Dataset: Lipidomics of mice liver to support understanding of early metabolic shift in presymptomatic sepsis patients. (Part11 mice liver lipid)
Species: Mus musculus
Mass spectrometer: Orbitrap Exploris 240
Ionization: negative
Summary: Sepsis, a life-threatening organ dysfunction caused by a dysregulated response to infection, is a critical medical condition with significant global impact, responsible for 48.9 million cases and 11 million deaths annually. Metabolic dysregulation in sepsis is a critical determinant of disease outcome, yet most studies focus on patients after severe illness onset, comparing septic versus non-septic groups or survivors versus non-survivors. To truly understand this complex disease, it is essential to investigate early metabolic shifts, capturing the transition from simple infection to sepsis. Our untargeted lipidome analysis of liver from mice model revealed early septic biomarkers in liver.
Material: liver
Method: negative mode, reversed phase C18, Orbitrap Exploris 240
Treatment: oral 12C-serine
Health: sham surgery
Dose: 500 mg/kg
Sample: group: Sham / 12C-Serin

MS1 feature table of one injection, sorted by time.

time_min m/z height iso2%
6.14 998.160 8.5e5 -
6.14 203.074 6.5e5 -
6.14 921.181 6.1e5 -
6.14 804.479 5.5e5 -
6.14 932.133 4.8e5 -
6.14 960.138 3.4e5 -
6.14 857.206 3.0e5 -
6.14 922.105 2.7e5 -
6.15 902.215 6.8e5 -
6.15 1000.159 6.1e5 -
6.15 805.104 5.5e5 -
6.15 1015.167 4.4e5 -
6.15 866.451 3.5e5 -
6.15 243.053 3.4e5 -
6.15 869.129 3.0e5 -
6.16 859.534 1.0e6 -
6.16 878.305 7.4e5 -
6.16 963.192 4.0e5 -
6.16 923.178 3.6e5 -
6.16 219.557 3.0e5 -
6.16 219.307 2.7e5 -
6.17 990.207 5.4e5 -
6.17 931.133 4.8e5 -
6.17 655.158 4.4e5 -
6.17 921.105 3.5e5 -
6.17 962.140 3.1e5 -
6.17 876.576 2.6e5 -
6.17 219.807 2.4e5 -
6.18 803.105 9.5e5 -
6.18 965.189 2.2e5 -
6.20 760.492 1.0e6 29
6.20 922.180 3.3e5 -
6.21 1016.085 3.8e5 76
6.21 864.163 2.7e5 -
6.21 980.079 1.8e5 -
6.22 971.101 4.1e5 -
6.22 995.047 1.6e5 -
6.24 961.071 5.8e5 -
6.24 508.876 2.2e5 -
6.25 743.152 3.0e5 -
6.25 744.151 2.8e5 -
6.27 742.154 3.7e5 -
6.27 769.148 3.3e5 -
6.28 771.146 9.6e5 -
6.28 614.131 5.0e5 -
6.28 775.067 3.5e5 -
6.29 773.143 7.1e5 -
6.29 203.074 5.9e5 -
6.29 773.068 4.3e5 -
6.29 567.087 2.4e5 -
6.29 766.096 2.4e5 -
6.30 639.127 1.0e6 45
6.30 956.517 8.9e5 -
6.30 1367.351 8.1e5 -
6.30 783.061 2.2e5 -
6.30 202.073 1.7e5 -
6.31 849.121 6.7e5 51
6.31 772.147 5.9e5 -
6.31 768.188 5.5e5 48
6.31 884.519 4.9e5 -
6.31 730.244 4.4e5 -
6.31 1092.493 3.7e5 -
6.31 878.522 3.4e5 -
6.31 771.517 2.8e5 -
6.31 615.128 2.5e5 -
6.31 417.071 2.3e5 -
6.32 812.545 7.1e5 -
6.32 1024.505 6.9e5 -
6.32 962.535 6.7e5 -
6.32 813.192 3.9e5 -
6.32 937.124 3.3e5 -
6.32 774.068 3.0e5 -
6.32 754.178 2.9e5 -
6.32 843.549 2.2e5 -
6.32 227.492 2.1e5 -
6.32 910.520 2.1e5 -
6.32 1014.475 2.0e5 -
6.32 773.204 1.7e5 -
6.33 816.531 6.5e5 42
6.33 803.102 6.0e5 -
6.33 871.533 4.6e5 -
6.33 751.161 2.9e5 -
6.33 745.117 1.9e5 -
6.33 875.155 1.8e5 -
6.34 748.492 5.3e5 -
6.34 1154.462 2.1e5 -
6.35 853.134 5.9e5 86
6.35 1009.132 5.5e5 72
6.35 804.102 5.5e5 -
6.35 813.548 3.8e5 -
6.35 1025.509 3.6e5 -
6.35 655.068 3.4e5 -
6.36 885.551 4.0e5 -
6.36 880.153 3.7e5 57
6.36 971.099 1.7e5 -
6.36 876.148 1.2e5 -
6.37 1007.148 4.7e5 -
6.37 931.145 4.4e5 -
6.38 210.950 1.2e6 -
6.38 877.129 3.2e5 78
6.38 967.173 3.1e5 75
6.38 228.960 1.8e5 -
6.38 1084.148 1.6e5 -
6.39 256.955 1.1e6 -
6.39 493.242 6.0e5 -
6.39 299.002 4.8e5 -
6.39 252.997 1.8e5 -
6.39 842.449 1.8e5 -
6.39 607.328 1.4e5 -
6.39 910.436 1.3e5 -
6.41 341.049 4.2e5 -
6.41 780.479 3.1e5 -
6.41 346.018 2.6e5 -
6.42 219.845 3.5e5 -
6.42 207.837 2.1e5 -
6.42 254.957 1.4e5 -
6.43 221.025 5.3e5 -
6.43 769.148 4.0e5 -
6.43 205.840 2.4e5 -
6.43 221.842 2.1e5 -
6.44 962.075 4.8e5 -
6.44 249.978 4.4e5 -
6.44 952.051 4.2e5 84
6.44 235.926 4.0e5 -
6.44 964.076 3.0e5 -
6.44 225.897 2.7e5 -
6.44 239.949 2.6e5 -
6.44 215.868 2.6e5 -
6.44 961.070 2.3e5 -
6.44 231.932 2.0e5 -
6.44 204.974 1.8e5 -
6.44 942.022 1.5e5 -
6.44 229.920 1.5e5 -
6.44 788.072 1.3e5 -
6.45 873.159 2.5e5 -
6.46 733.480 3.3e5 -
6.47 981.131 2.0e5 -
6.47 378.918 1.8e5 -
6.48 863.163 8.8e5 -
6.48 864.163 8.7e5 -
6.48 979.133 3.5e5 -
6.48 812.525 3.0e5 -
6.49 842.146 4.2e5 -
6.50 868.048 5.7e5 94
6.50 773.534 5.4e5 -
6.50 816.071 5.3e5 -
6.52 771.145 1.2e6 -
6.52 876.575 1.1e6 -
6.52 774.144 5.9e5 -
6.52 742.155 5.2e5 -
6.52 767.094 4.9e5 -
6.52 844.147 3.4e5 -
6.52 744.152 3.1e5 -
6.53 567.088 1.0e6 -
6.53 830.494 6.7e5 -
6.53 766.095 5.5e5 -
6.53 782.067 4.5e5 -
6.54 611.132 9.2e5 34
6.54 754.177 7.1e5 -
6.54 783.064 6.0e5 63
6.54 880.075 5.0e5 -
6.54 227.493 4.1e5 -
6.54 879.076 3.6e5 -
6.54 768.188 3.1e5 -
6.55 849.122 1.1e6 58
6.55 773.143 1.1e6 -
6.55 774.506 6.6e5 -
6.55 644.125 5.7e5 -
6.55 775.141 4.5e5 -
6.55 843.149 3.9e5 -
6.55 813.194 3.2e5 -
6.56 740.545 7.6e5 -
6.56 733.175 7.4e5 -
6.56 781.067 5.8e5 -
6.56 819.143 3.1e5 -
6.57 788.546 1.0e6 -
6.57 203.074 8.8e5 -
6.57 201.071 8.4e5 -
6.57 203.082 7.4e5 -
6.57 868.530 7.1e5 -
6.57 878.076 6.0e5 -
6.57 838.560 5.4e5 -
6.57 227.497 4.2e5 -
6.58 595.169 1.1e6 -
6.58 593.202 9.5e5 -
6.60 434.872 3.0e5 -
6.60 544.194 1.7e5 -
6.61 790.513 3.1e5 -
6.61 571.192 2.5e5 -
6.61 856.533 2.0e5 -
6.62 550.183 1.0e6 -
6.62 569.195 4.2e5 -
6.62 217.866 2.3e5 -
6.62 954.123 2.2e5 -
6.62 229.920 1.6e5 -
6.62 339.200 1.6e5 -
6.62 590.196 1.3e5 -
6.63 600.224 4.0e5 74
6.63 563.334 3.6e5 -
6.63 931.678 3.3e5 -
